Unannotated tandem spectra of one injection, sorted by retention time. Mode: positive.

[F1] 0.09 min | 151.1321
Product m/z,Height
112.957,3.4
118.064,3.4
119.072,3.7
120.036,2.2
120.078,10.4
120.101,3.3
121.087,3.1
122.094,2.5
128.964,3.0
132.003,3.0
134.097,42.3
134.948,4.1
135.104,100.0
136.107,8.5
146.997,3.1
148.110,3.0
149.123,2.5
151.131,19.0

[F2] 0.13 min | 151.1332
Product m/z,Height
92.047,2.2
95.066,2.5
96.075,2.1
105.065,2.3
106.065,2.7
107.079,2.2
110.975,2.1
117.057,2.4
120.081,11.8
121.080,2.6
122.039,2.2
132.002,2.2
134.095,31.0
135.104,100.0
136.107,19.4
151.131,13.1

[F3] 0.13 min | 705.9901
Product m/z,Height
358.890,6.4
375.945,7.1
393.956,7.2
434.973,8.2
441.297,8.7
443.905,5.9
519.018,9.5
534.506,8.2
540.972,6.1
602.017,31.8
603.017,7.2
622.016,6.9
640.965,6.3
644.007,100.0
645.012,16.5
646.017,8.2
670.841,5.8
685.977,7.9

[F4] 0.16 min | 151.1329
Product m/z,Height
107.071,2.7
108.082,3.1
120.080,12.7
121.085,2.3
122.095,3.0
123.078,2.4
134.096,31.2
135.104,100.0
136.109,15.6
148.106,2.1
151.130,15.7

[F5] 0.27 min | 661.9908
Product m/z,Height
134.999,12.8
150.013,11.4
191.045,15.2
217.891,11.4
244.858,11.6
333.031,11.6
349.936,14.3
406.850,11.4
428.873,11.4
436.843,12.5
436.910,12.3
439.872,13.0
505.756,18.1
573.630,14.1
583.870,11.4
590.772,14.3
651.021,11.4
659.981,100.0

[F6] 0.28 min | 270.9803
Product m/z,Height
112.991,13.8
116.943,12.0
125.001,11.8
131.002,65.3
132.999,19.4
149.013,32.3
151.977,12.9
154.077,14.4
177.007,100.0
178.009,12.2
179.016,12.4
195.027,12.7
211.109,14.4
212.030,12.2
212.975,13.1
223.048,24.0
251.000,14.4
269.101,12.2

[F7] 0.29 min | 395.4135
Product m/z,Height
161.024,66.3
171.980,58.4
182.954,62.9
190.004,59.6
225.988,56.2
231.000,58.4
240.037,56.2
243.015,57.3
277.030,64.1
300.136,56.2
303.010,98.9
314.982,82.0
321.964,58.4
328.010,68.6
331.975,62.9
343.787,71.9
377.014,67.4
395.416,100.0

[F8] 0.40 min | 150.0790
Product m/z,Height
92.059,4.0
94.038,4.4
96.054,4.5
103.040,4.8
106.066,4.5
117.001,4.1
118.062,4.2
120.079,10.3
123.066,6.6
128.012,4.6
133.048,4.0
133.075,4.2
134.097,25.4
135.104,100.0
136.107,6.8
139.020,5.0
148.060,4.0
150.078,30.5

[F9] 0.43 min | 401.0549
Product m/z,Height
135.001,16.6
156.978,16.1
159.027,19.5
163.001,16.0
174.991,21.7
181.008,100.0
193.002,15.7
217.011,28.4
218.014,13.8
235.019,31.2
249.027,15.7
263.013,47.9
264.021,15.3
275.008,17.4
281.023,66.1
282.026,13.1
299.035,15.7
301.036,15.4

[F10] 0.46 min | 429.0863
Product m/z,Height
138.970,14.1
156.082,7.9
156.981,100.0
174.990,33.1
193.002,15.8
212.936,9.1
234.083,13.2
256.996,10.3
275.007,79.3
276.011,17.0
289.966,13.5
293.017,29.7
294.017,12.4
311.055,8.7
312.063,9.2
312.955,14.2
329.064,30.3
329.966,9.6

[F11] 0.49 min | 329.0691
Product m/z,Height
138.969,16.6
148.058,14.0
150.968,14.0
156.980,45.8
162.033,13.2
174.991,24.2
177.063,100.0
192.999,18.6
193.025,20.3
233.116,13.4
247.060,13.6
249.055,13.8
288.968,15.3
308.994,14.0
319.082,25.7
327.226,15.6
327.314,13.6
329.067,27.4

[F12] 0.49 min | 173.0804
Product m/z,Height
88.997,11.1
90.977,12.5
101.036,15.9
102.968,10.3
111.059,11.7
129.054,12.1
129.070,13.7
130.065,11.1
132.003,20.4
133.009,12.3
138.974,14.7
146.058,18.3
148.955,10.5
150.017,12.1
151.007,12.1
156.981,21.2
163.063,10.3
173.077,100.0

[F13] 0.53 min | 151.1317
Product m/z,Height
104.008,4.3
106.062,4.0
108.080,3.8
110.009,6.9
119.074,5.5
120.079,8.4
121.026,3.9
121.083,3.4
122.129,3.7
132.001,3.8
133.082,4.1
134.097,45.9
135.104,100.0
136.002,4.7
136.108,9.1
141.102,5.5
149.118,3.9
151.131,35.0

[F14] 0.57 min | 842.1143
Product m/z,Height
221.087,44.2
223.071,4.3
223.104,6.6
284.086,5.0
328.229,5.0
432.280,5.1
484.996,4.7
500.983,5.2
524.277,4.4
536.878,4.7
560.465,4.8
587.487,4.8
644.009,100.0
645.014,10.6
646.023,4.5
648.180,4.4
676.957,4.4
750.992,4.5

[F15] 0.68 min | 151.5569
Product m/z,Height
91.063,6.7
95.058,5.5
108.043,8.0
112.015,7.1
115.052,6.5
117.069,5.8
118.062,4.8
120.086,10.5
121.089,5.2
122.035,6.2
125.005,5.9
128.963,7.3
132.005,11.4
134.096,30.0
135.104,100.0
136.108,11.2
141.061,6.9
148.109,6.3

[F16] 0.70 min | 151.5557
Product m/z,Height
102.105,3.7
108.078,3.9
109.019,5.2
110.974,5.2
114.990,3.2
115.997,3.7
120.080,11.9
121.083,4.1
128.007,4.3
132.004,7.8
132.926,3.4
134.063,3.5
134.096,36.5
135.103,100.0
136.107,28.3
136.997,5.5
140.955,5.3
150.014,11.5

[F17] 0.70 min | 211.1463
Product m/z,Height
97.989,11.8
109.103,14.0
112.026,12.7
125.989,14.0
126.985,11.6
136.042,12.2
138.048,12.9
146.963,12.9
146.994,14.2
154.068,14.6
169.088,11.6
172.061,14.6
179.085,12.2
180.024,14.8
183.000,12.2
186.976,11.6
186.995,13.3
211.144,100.0

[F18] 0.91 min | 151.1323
Product m/z,Height
90.975,5.5
104.985,4.9
107.061,5.4
118.071,5.5
119.046,5.7
120.081,14.5
128.986,4.5
132.004,10.1
134.048,6.4
134.095,35.4
134.946,5.0
135.104,100.0
136.049,4.6
136.105,18.9
137.114,5.7
142.035,6.0
148.112,5.9
151.130,39.9

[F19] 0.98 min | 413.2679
Product m/z,Height
184.027,15.1
198.121,12.1
217.093,100.0
235.104,12.5
245.055,14.0
251.123,11.4
284.969,14.3
285.174,12.9
306.907,16.2
322.919,13.2
333.980,12.1
337.064,11.8
341.235,21.5
348.007,13.2
362.276,13.2
363.269,13.4
374.103,11.4
394.035,11.6

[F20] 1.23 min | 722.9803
Product m/z,Height
124.002,7.1
130.997,8.7
177.067,8.1
242.073,8.7
264.942,12.2
371.958,8.6
380.970,7.2
413.500,7.5
483.319,7.8
508.597,7.1
542.018,7.4
569.215,7.0
595.969,7.8
623.014,7.2
644.007,100.0
645.016,7.7
706.000,7.5
719.982,7.2

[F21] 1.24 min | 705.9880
Product m/z,Height
365.998,11.4
410.983,10.0
436.960,13.4
443.151,10.2
488.993,11.4
490.922,10.0
513.934,10.2
539.963,11.8
540.023,10.0
562.011,13.0
582.011,18.9
601.935,10.7
602.020,12.5
622.023,20.0
644.006,100.0
645.012,18.6
665.958,10.0
705.978,63.2

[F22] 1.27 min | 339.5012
Product m/z,Height
120.999,11.8
143.118,17.8
160.076,11.8
169.096,18.0
171.112,100.0
187.077,13.2
245.084,15.6
255.073,11.8
263.088,15.1
273.075,17.2
273.112,11.6
291.081,14.5
308.234,12.5
312.089,11.3
323.072,16.5
335.116,14.7
335.950,11.1
337.100,10.9

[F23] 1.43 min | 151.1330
Product m/z,Height
88.961,4.3
91.055,4.0
95.069,4.5
97.973,4.7
103.054,4.2
104.050,4.7
106.066,3.8
107.073,8.5
107.087,4.7
120.079,4.3
122.020,3.9
122.096,4.4
129.045,4.8
132.002,8.2
134.097,17.8
135.103,100.0
136.106,5.4
151.132,16.3

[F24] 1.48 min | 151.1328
Product m/z,Height
89.018,9.2
90.974,7.0
94.065,6.7
109.994,5.8
110.979,5.9
120.082,7.6
120.969,5.0
122.020,4.7
122.101,5.9
128.986,4.8
132.006,6.9
132.083,6.3
134.021,7.1
134.097,45.2
134.941,4.2
135.104,100.0
136.109,10.9
151.130,40.8

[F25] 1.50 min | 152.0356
Product m/z,Height
103.052,7.4
112.007,7.6
113.962,10.5
118.071,8.5
128.016,9.8
132.001,25.6
132.995,9.8
133.041,5.7
134.023,4.7
134.095,85.5
135.045,9.3
135.104,65.5
136.103,17.1
149.118,10.2
150.014,20.9
150.127,100.0
152.035,10.9

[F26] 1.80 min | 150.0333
Product m/z,Height
91.055,8.0
106.005,5.2
110.973,5.7
112.955,3.8
115.056,5.7
118.025,7.9
120.040,4.5
120.081,12.8
121.083,4.4
129.007,4.7
132.002,11.5
132.078,7.1
134.097,17.8
135.104,100.0
136.106,20.8
140.035,14.0
141.026,7.1
148.110,7.1

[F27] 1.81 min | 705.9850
Product m/z,Height
282.034,11.8
311.987,13.4
375.964,13.0
442.180,10.9
442.858,13.4
466.157,12.3
485.062,11.8
488.060,12.3
493.656,12.3
494.961,13.2
502.021,13.7
518.001,11.6
542.524,12.3
582.007,17.5
602.014,18.9
644.006,100.0
645.011,23.1
705.977,26.2

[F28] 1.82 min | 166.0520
Product m/z,Height
104.012,20.6
108.069,12.2
109.107,12.8
120.066,18.5
121.076,100.0
122.082,25.3
123.015,18.2
123.079,13.0
133.055,15.6
134.094,14.6
138.056,42.7
144.005,17.7
145.001,14.1
149.068,25.5
150.073,15.4
152.048,17.7
158.992,20.1
164.141,32.8

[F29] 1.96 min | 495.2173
Product m/z,Height
235.076,27.2
245.030,18.7
271.096,75.5
281.080,69.3
283.045,22.9
289.108,35.3
290.109,23.1
299.089,100.0
300.093,36.3
302.147,28.9
315.063,42.3
317.101,63.0
334.090,21.3
447.169,20.6
465.177,28.4
466.194,24.7
477.199,78.1
495.210,61.0

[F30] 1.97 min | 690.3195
Product m/z,Height
225.052,18.5
271.072,25.4
274.030,14.9
298.067,21.2
313.068,13.6
315.063,24.8
316.079,74.5
317.083,21.9
334.092,100.0
336.096,20.5
465.179,25.7
492.191,15.0
493.176,37.0
494.187,72.5
495.182,32.4
496.208,16.1
512.201,43.7
513.198,24.5

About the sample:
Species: Streptococcus vestibularis
MS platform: maXis
Material: biofilm extract
Title: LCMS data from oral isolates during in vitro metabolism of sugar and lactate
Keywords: oral bacteria
